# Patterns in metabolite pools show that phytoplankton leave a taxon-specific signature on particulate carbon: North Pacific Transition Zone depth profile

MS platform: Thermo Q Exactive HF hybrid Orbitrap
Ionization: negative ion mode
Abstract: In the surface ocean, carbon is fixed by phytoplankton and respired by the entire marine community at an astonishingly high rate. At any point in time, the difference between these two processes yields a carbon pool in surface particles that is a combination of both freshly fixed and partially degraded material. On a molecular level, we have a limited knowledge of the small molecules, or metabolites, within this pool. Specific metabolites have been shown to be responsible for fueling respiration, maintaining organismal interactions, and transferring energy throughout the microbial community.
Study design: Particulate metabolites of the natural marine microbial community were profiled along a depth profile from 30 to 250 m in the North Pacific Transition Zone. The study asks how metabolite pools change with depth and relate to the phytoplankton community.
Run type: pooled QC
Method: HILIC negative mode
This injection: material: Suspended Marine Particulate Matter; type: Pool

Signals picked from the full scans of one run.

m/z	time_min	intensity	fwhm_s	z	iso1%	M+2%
61.987	0.08	1.6e7	5	-	-	-
80.964	0.08	7.2e6	5	-	-	-
83.024	0.08	6.3e6	5	-	-	-
96.969	0.08	5.0e6	8	-	-	-
145.051	0.08	3.7e6	5	-	-	-
68.013	0.08	3.6e6	5	-	-	-
100.985	0.08	3.6e6	6	-	-	-
122.035	0.08	3.2e6	5	-	-	-
136.051	0.08	2.9e6	5	-	-	-
131.035	0.08	2.6e6	5	-	-	-
82.029	0.08	2.2e6	5	-	-	-
98.966	0.08	1.8e6	10	-	-	-
86.024	0.08	1.5e6	5	-	-	-
95.024	0.08	1.5e6	6	-	-	-
157.051	0.08	1.5e6	5	-	-	-
108.020	0.08	1.4e6	3	-	-	-
171.067	0.08	1.3e6	5	-	-	-
150.067	0.08	1.3e6	7	-	-	-
159.067	0.08	1.3e6	5	-	-	-
98.024	0.08	1.1e6	5	-	-	-
111.019	0.08	9.8e5	5	-	-	-
137.035	0.08	8.6e5	7	-	-	-
99.019	0.08	7.9e5	5	-	-	-
115.920	0.08	7.8e5	5	-	-	-
96.008	0.08	7.4e5	5	-	-	-
173.046	0.08	7.2e5	5	-	-	-
140.046	0.08	6.6e5	5	-	-	-
96.911	0.08	6.4e5	9	-	-	-
114.019	0.08	6.0e5	5	-	-	-
94.913	0.08	5.7e5	10	-	-	-
116.928	0.13	3.0e7	6	-	-	-
117.928	0.13	3.4e6	5	-	-	-
255.233	0.13	1.8e6	98	1	16	-
283.265	0.13	1.8e6	12	1	21	-
114.933	0.13	1.4e6	5	-	-	-
138.910	0.13	6.0e5	5	-	-	-
96.959	0.15	2.0e6	5	-	-	-
78.918	0.15	8.2e5	7	-	-	-
61.987	0.16	8.6e6	10	-	-	-
60.008	0.16	3.3e6	4	-	-	-
93.034	0.18	5.6e5	15	-	-	-
212.075	0.23	1.8e7	490	1	10	-
60.983	0.23	1.1e6	9	-	-	-
114.935	0.24	2.8e6	27	-	-	-
103.039	0.26	1.6e6	13	-	-	-
94.980	0.26	1.2e6	9	-	-	-
60.870	0.26	8.1e5	9	-	-	-
156.012	0.28	2.4e6	304	-	-	-
61.996	0.28	1.0e6	574	-	-	-
214.071	0.32	9.1e5	97	-	-	-
60.983	0.41	1.1e6	15	-	-	-
106.040	0.46	1.7e6	7	-	-	-
60.983	0.60	1.0e6	3	-	-	-
60.870	0.68	7.9e5	15	-	-	-
114.935	0.69	2.7e6	22	-	-	-
103.039	0.75	1.7e6	41	-	-	-
61.017	0.78	8.4e5	8	-	-	-
106.040	0.80	1.7e6	7	-	-	-
60.983	0.83	1.1e6	4	-	-	-
60.870	0.89	7.3e5	7	-	-	-
60.967	0.91	1.1e6	11	-	-	-
60.983	0.94	1.1e6	7	-	-	-
114.935	0.97	2.5e6	5	-	-	-
60.870	0.98	7.1e5	6	-	-	-
106.040	1.01	1.7e6	4	-	-	-
60.982	1.04	8.4e5	7	-	-	-
114.935	1.06	2.4e6	5	-	-	-
60.870	1.06	7.5e5	6	-	-	-
114.935	1.15	2.4e6	8	-	-	-
60.983	1.15	1.1e6	7	-	-	-
106.040	1.18	1.5e6	5	-	-	-
60.870	1.21	6.7e5	7	-	-	-
94.980	1.23	1.7e6	102	-	-	-
60.983	1.36	1.1e6	9	-	-	-
114.935	1.38	2.4e6	6	-	-	-
61.001	1.39	1.3e6	171	-	-	-
60.870	1.44	7.2e5	10	-	-	-
60.983	1.45	1.1e6	6	-	-	-
60.983	1.53	1.0e6	8	-	-	-
60.967	1.58	1.1e6	10	-	-	-
114.935	1.59	2.7e6	12	-	-	-
106.040	1.61	1.3e6	7	-	-	-
293.177	1.61	7.8e5	5	-	-	-
333.208	1.67	1.3e6	7	1	21	-
162.982	1.67	6.4e5	5	-	-	-
60.870	1.67	6.4e5	13	-	-	-
103.039	1.70	1.6e6	6	1	6	-
171.139	1.70	1.3e6	6	1	12	-
186.154	1.71	1.1e6	5	-	-	-
60.983	1.71	1.0e6	7	-	-	-
372.245	1.73	5.5e5	7	-	-	-
60.008	1.74	2.5e6	14	1	9	-
103.039	1.74	1.6e6	6	1	6	-
157.123	1.76	7.1e6	5	1	9	-
172.139	1.76	2.6e6	5	1	12	-
60.967	1.84	1.1e6	6	-	-	-
143.107	1.85	2.3e6	6	1	9	-
356.250	1.85	6.0e5	7	-	-	-
61.017	1.85	5.6e5	5	-	-	-
60.983	1.88	1.1e6	9	-	-	-
106.040	1.90	1.0e6	8	-	-	-
61.115	1.96	9.1e5	10	-	-	-
60.870	1.96	8.4e5	10	-	-	-
103.039	2.00	1.6e6	13	1	7	-
129.091	2.00	1.2e6	5	-	-	-
61.001	2.04	1.1e6	5	-	-	-
103.039	2.08	1.7e6	16	-	-	-
60.870	2.16	7.9e5	11	-	-	-
383.097	2.16	5.5e5	6	-	-	-
114.935	2.17	2.7e6	39	-	-	-
94.980	2.19	1.5e6	19	-	-	-
115.076	2.23	4.1e6	5	1	7	-
91.021	2.26	6.1e6	5	1	3	2
60.967	2.28	1.2e6	8	-	-	-
60.983	2.28	1.1e6	10	-	-	-
61.017	2.29	9.0e5	15	-	-	-
237.125	2.31	9.4e5	17	-	-	-
103.039	2.32	1.7e6	30	-	-	-
101.060	2.34	6.2e5	9	-	-	-
83.024	2.36	9.1e5	4	-	-	-
60.983	2.43	1.1e6	12	-	-	-
106.040	2.45	2.4e6	10	-	-	-
60.870	2.52	8.3e5	29	-	-	-
114.935	2.54	1.9e6	6	-	-	-
166.054	2.55	9.9e6	564	-	-	-
94.980	2.55	1.6e6	87	-	-	-
83.024	2.55	1.1e6	5	-	-	-
60.983	2.60	9.6e5	11	-	-	-
61.017	2.66	7.6e5	17	-	-	-
60.983	2.70	1.1e6	8	-	-	-
61.017	2.72	1.2e6	11	-	-	-
60.983	2.82	1.0e6	13	-	-	-
60.967	2.84	1.5e6	6	-	-	-
61.017	2.86	1.1e6	8	-	-	-
60.870	2.87	8.3e5	9	-	-	-
339.905	2.93	1.2e6	103	-	-	-
61.001	3.01	1.1e6	14	-	-	-
103.039	3.02	1.6e6	20	-	-	-
96.959	3.04	1.7e6	51	-	-	-
124.991	3.04	1.1e6	10	-	-	-
60.870	3.06	8.4e5	7	-	-	-
60.870	3.15	6.0e5	4	-	-	-
106.040	3.16	5.2e6	4	-	-	-
83.024	3.16	1.8e6	4	-	-	-
107.035	3.16	1.3e6	5	-	-	-
109.040	3.16	8.8e5	4	-	-	-
82.040	3.16	7.4e5	6	-	-	-
132.056	3.16	5.9e5	5	-	-	-
337.907	3.19	2.8e6	102	-	-	-
60.983	3.19	1.2e6	13	-	-	-
121.029	3.19	6.9e5	35	-	-	-
60.967	3.21	8.3e5	5	-	-	-
60.870	3.21	6.7e5	6	-	-	-
80.964	3.22	2.0e6	121	-	-	-
106.040	3.25	1.7e6	5	-	-	-
61.002	3.30	7.8e5	8	-	-	-
114.935	3.32	3.3e6	56	-	-	-
123.901	3.32	5.7e5	171	-	-	-
116.934	3.35	1.4e6	60	-	-	-
61.001	3.38	1.1e6	17	-	-	-
60.983	3.39	1.2e6	5	-	-	-
61.115	3.41	9.0e5	11	-	-	-
60.870	3.41	8.6e5	8	-	-	-
60.983	3.47	1.3e6	6	-	-	-
106.040	3.54	3.2e6	5	-	-	-
83.024	3.54	7.8e5	5	-	-	-
60.983	3.59	1.2e6	7	-	-	-
61.002	3.59	7.9e5	6	-	-	-
106.040	3.62	2.4e6	4	-	-	-
60.983	3.86	1.0e6	11	-	-	-
60.870	3.96	7.4e5	15	-	-	-
60.983	4.00	1.1e6	8	-	-	-
60.983	4.09	1.1e6	8	-	-	-
106.040	4.14	1.7e6	4	-	-	-
60.870	4.15	6.8e5	5	-	-	-
61.001	4.18	1.2e6	60	-	-	-
60.870	4.31	7.1e5	9	-	-	-
83.024	4.37	7.6e5	11	-	-	-
106.040	4.38	3.7e6	4	-	-	-
107.035	4.38	9.5e5	4	-	-	-
60.870	4.38	7.0e5	8	-	-	-
132.056	4.38	5.8e5	4	-	-	-
61.115	4.46	8.6e5	24	-	-	-
60.967	4.52	1.2e6	21	-	-	-
61.017	4.52	7.7e5	25	-	-	-
248.974	4.55	1.7e7	214	-	-	-
134.046	4.67	9.1e5	31	-	-	-
60.983	4.70	1.2e6	6	-	-	-
60.870	4.75	8.8e5	10	-	-	-
60.983	4.79	8.5e5	5	-	-	-
60.983	4.93	1.1e6	12	-	-	-
60.967	5.05	1.1e6	9	-	-	-
60.870	5.07	8.2e5	17	-	-	-
61.001	5.13	1.1e6	5	-	-	-
106.040	5.15	2.6e6	4	-	-	-
60.870	5.15	7.9e5	7	-	-	-
107.035	5.15	6.8e5	5	-	-	-
60.983	5.16	1.2e6	13	-	-	-
126.904	5.19	6.4e6	9	-	-	-
316.740	5.22	1.0e6	7	-	-	-
61.002	5.22	6.4e5	6	-	-	-
215.838	5.24	2.0e6	10	-	-	-
217.836	5.24	7.5e5	11	-	-	-
304.771	5.24	6.8e5	7	-	-	-
209.949	5.34	6.2e5	10	-	-	-
61.987	5.36	2.0e7	14	-	-	-
103.039	5.36	1.6e6	27	-	-	-
337.907	5.37	3.5e6	101	-	-	-
106.040	5.39	2.0e6	7	-	-	-
96.959	5.39	1.5e6	91	-	-	-
83.024	5.39	8.4e5	8	-	-	-
109.040	5.39	5.5e5	5	-	-	-
116.934	5.40	3.8e6	20	-	-	-
203.869	5.40	1.7e6	18	-	-	-
205.867	5.40	1.5e6	21	-	-	-
212.835	5.40	7.4e5	18	-	-	-
114.935	5.42	8.5e6	27	-	-	-
71.013	5.43	1.3e6	41	-	-	-
123.901	5.43	8.5e5	35	-	-	-
214.833	5.43	8.1e5	20	-	-	-
60.983	5.45	1.0e6	6	-	-	-
426.839	5.45	7.9e5	23	-	-	-
428.838	5.45	7.2e5	22	-	-	-
91.039	5.46	6.1e5	16	-	-	-
339.905	5.49	1.6e6	63	-	-	-
87.044	5.54	5.5e5	132	-	-	-
60.983	5.58	1.1e6	9	-	-	-
61.017	5.58	7.7e5	9	-	-	-
61.002	5.58	5.6e5	7	-	-	-
83.024	5.66	6.1e5	10	-	-	-
116.934	5.67	1.8e6	10	-	-	-
60.983	5.67	9.6e5	6	-	-	-
179.087	5.71	2.5e6	26	-	-	-
94.980	5.78	2.1e6	124	-	-	-
61.017	5.78	1.1e6	6	-	-	-
106.040	5.80	2.0e6	6	-	-	-
106.040	5.89	3.3e6	5	-	-	-
94.980	5.89	2.1e6	16	-	-	-
107.035	5.89	9.2e5	5	-	-	-
83.024	5.97	9.4e5	15	-	-	-
164.071	5.97	6.0e5	26	-	-	-
60.983	5.98	1.1e6	19	-	-	-
60.967	6.03	1.4e6	5	-	-	-
61.017	6.03	1.1e6	15	-	-	-
60.983	6.09	1.2e6	17	-	-	-
60.870	6.16	7.9e5	13	-	-	-
103.039	6.18	1.5e6	39	-	-	-
106.040	6.19	1.9e6	3	-	-	-
114.935	6.21	2.8e6	5	-	-	-
114.935	6.31	2.4e6	20	-	-	-
107.035	6.41	6.2e5	8	-	-	-
96.959	6.44	2.2e6	6	-	-	-
60.870	6.44	7.8e5	7	-	-	-
61.001	6.50	1.2e6	181	-	-	-
60.870	6.50	7.3e5	13	-	-	-
87.044	6.56	5.7e5	153	-	-	-
114.935	6.62	2.0e6	5	-	-	-
60.983	6.63	9.7e5	14	-	-	-
60.008	6.65	2.4e6	171	1	8	-
60.967	6.66	1.0e6	26	-	-	-
94.980	6.69	4.8e6	47	-	-	-
106.040	6.74	2.1e6	6	-	-	-
83.024	6.74	7.2e5	7	-	-	-
60.983	6.83	1.2e6	9	-	-	-
61.002	6.83	7.0e5	5	-	-	-
60.983	6.87	1.1e6	7	-	-	-
114.935	6.89	2.1e6	25	-	-	-
60.008	6.92	2.8e6	14	-	-	-
103.039	6.93	1.4e6	4	1	8	-
60.967	6.96	1.3e6	7	-	-	-
60.870	7.02	8.1e5	13	-	-	-
106.040	7.04	1.9e6	6	1	7	-
107.035	7.04	5.8e5	7	-	-	-
130.086	7.08	1.1e6	20	-	-	-
103.039	7.10	1.4e6	108	-	-	-
60.008	7.11	2.9e6	21	-	-	-
60.967	7.11	1.0e6	5	-	-	-
106.040	7.17	2.1e6	4	-	-	-
107.035	7.17	6.0e5	7	-	-	-
94.980	7.20	2.3e6	7	-	-	-
114.935	7.23	2.1e6	12	-	-	-
60.983	7.29	1.1e6	20	-	-	-
114.935	7.39	2.1e6	47	-	-	-
60.870	7.41	6.6e5	18	-	-	-
116.071	7.45	7.7e5	16	-	-	-
178.072	7.47	1.6e6	16	-	-	-
60.967	7.57	1.4e6	6	-	-	-
60.008	7.62	3.2e6	13	-	-	-
124.991	7.66	1.2e7	40	1	2	5
61.115	7.66	8.8e5	34	-	-	-
60.870	7.66	7.7e5	5	-	-	-
94.980	7.68	2.9e6	46	-	-	-
106.040	7.69	2.7e6	4	-	-	-
128.034	7.69	1.7e6	11	-	-	-
83.024	7.69	1.1e6	4	-	-	-
109.040	7.69	5.5e5	4	-	-	-
60.008	7.71	3.6e6	18	-	-	-
60.870	7.77	8.7e5	7	-	-	-
106.040	7.78	2.8e6	4	-	-	-
83.024	7.78	9.4e5	4	-	-	-
107.035	7.78	8.6e5	4	-	-	-
109.040	7.78	7.1e5	4	-	-	-
61.017	7.81	9.6e5	8	-	-	-
139.016	7.89	5.6e5	9	-	-	-
62.996	7.92	8.1e6	580	-	-	-
167.057	7.95	6.3e5	536	-	-	-
136.040	8.00	6.0e5	14	-	-	-
60.983	8.04	1.2e6	6	-	-	-
60.992	8.09	7.3e8	581	1	1	-
61.017	8.17	9.5e5	10	-	-	-
106.040	8.20	3.7e6	6	-	-	-
107.035	8.20	1.3e6	4	-	-	-
132.056	8.20	8.0e5	6	-	-	-
61.018	8.20	5.8e5	8	-	-	-
60.870	8.26	7.8e5	13	-	-	-
60.983	8.32	1.1e6	14	-	-	-
114.935	8.33	1.8e6	18	-	-	-
83.024	8.35	6.6e5	5	-	-	-
61.002	8.38	7.5e5	9	-	-	-
150.041	8.42	1.3e6	12	-	-	-
94.980	8.47	2.1e6	27	-	-	-
106.040	8.48	2.9e6	4	-	-	-
83.024	8.48	9.8e5	4	-	-	-
107.035	8.48	8.1e5	5	-	-	-
109.040	8.48	7.6e5	5	-	-	-
60.870	8.52	5.9e5	7	-	-	-
61.002	8.60	5.8e5	6	-	-	-
390.822	8.62	7.2e5	19	-	-	-
106.040	8.73	5.8e6	4	-	-	-
60.008	8.73	3.8e6	54	-	-	-
303.682	8.73	3.6e6	53	-	-	-
107.035	8.73	1.5e6	5	-	-	-
109.040	8.73	1.1e6	4	-	-	-
299.686	8.73	9.5e5	27	-	-	-
60.983	8.73	9.2e5	12	-	-	-
132.056	8.73	9.1e5	5	-	-	-
145.051	8.73	6.8e5	8	-	-	-
91.029	8.73	6.1e5	5	-	-	-
60.983	8.83	1.2e6	4	-	-	-
106.040	8.85	2.1e6	5	-	-	-
128.034	8.88	6.1e5	13	-	-	-
220.767	8.91	1.3e6	32	-	-	-
262.739	8.91	1.3e6	36	-	-	-
78.918	8.94	1.1e8	28	-	-	-
80.916	8.95	1.4e8	28	-	-	-
140.919	8.95	1.7e7	32	1	2	101
222.765	8.95	3.0e6	32	-	-	-
224.763	8.97	2.3e6	32	-	-	-
155.001	8.98	8.0e5	14	-	-	-
61.017	9.00	9.2e5	4	-	-	-
61.001	9.01	1.2e6	44	-	-	-
266.735	9.01	5.8e5	36	-	-	-
60.870	9.04	8.2e5	14	-	-	-
106.040	9.09	2.4e6	5	-	-	-
116.934	9.10	6.5e5	47	-	-	-
182.825	9.15	8.4e5	22	-	-	-
264.737	9.16	1.5e6	36	-	-	-
169.849	9.20	1.6e6	54	-	-	-
167.851	9.20	1.2e6	54	-	-	-
171.847	9.20	5.7e5	25	-	-	-
392.820	9.21	1.1e6	25	-	-	-
61.001	9.21	8.4e5	11	-	-	-
301.684	9.23	2.8e6	52	-	-	-
305.680	9.23	1.8e6	53	-	-	-
61.017	9.24	8.3e5	6	-	-	-
60.983	9.26	1.0e6	7	-	-	-
258.783	9.26	5.6e5	11	-	-	-
114.935	9.32	1.2e6	74	-	-	-
337.907	9.32	9.1e5	13	-	-	-
94.980	9.36	1.8e6	51	-	-	-
60.870	9.36	6.2e5	8	-	-	-
60.983	9.38	9.4e5	12	-	-	-
123.901	9.39	1.4e6	5	-	-	-
259.732	9.39	6.7e5	8	-	-	-
257.734	9.41	6.8e5	9	-	-	-
346.873	9.42	7.8e5	10	-	-	-
61.017	9.44	9.5e5	5	-	-	-
74.993	9.44	9.0e5	104	-	-	-
61.017	9.47	7.3e5	18	-	-	-
213.784	9.47	6.6e5	11	-	-	-
125.899	9.47	5.6e5	16	-	-	-
60.967	9.48	1.2e6	13	-	-	-
178.815	9.51	8.7e5	14	-	-	-
176.817	9.51	5.8e5	12	-	-	-
83.024	9.53	8.7e5	8	-	-	-
169.833	9.56	1.7e6	21	-	-	-
107.035	9.57	7.2e5	14	-	-	-
167.836	9.60	1.1e6	23	-	-	-
171.831	9.60	7.8e5	23	-	-	-
134.894	9.60	7.4e5	49	-	-	-
60.983	9.63	8.0e5	14	-	-	-
106.040	9.66	3.5e6	6	-	-	-
60.983	9.77	6.4e5	4	-	-	-
136.862	9.78	1.0e6	63	-	-	-
197.808	9.80	1.3e7	4	-	-	-
195.811	9.80	1.0e7	6	-	-	-
132.867	9.80	3.5e6	57	-	-	-
134.864	9.80	2.7e6	59	-	-	-
61.017	9.83	6.4e5	5	-	-	-
60.967	9.83	6.3e5	9	-	-	-
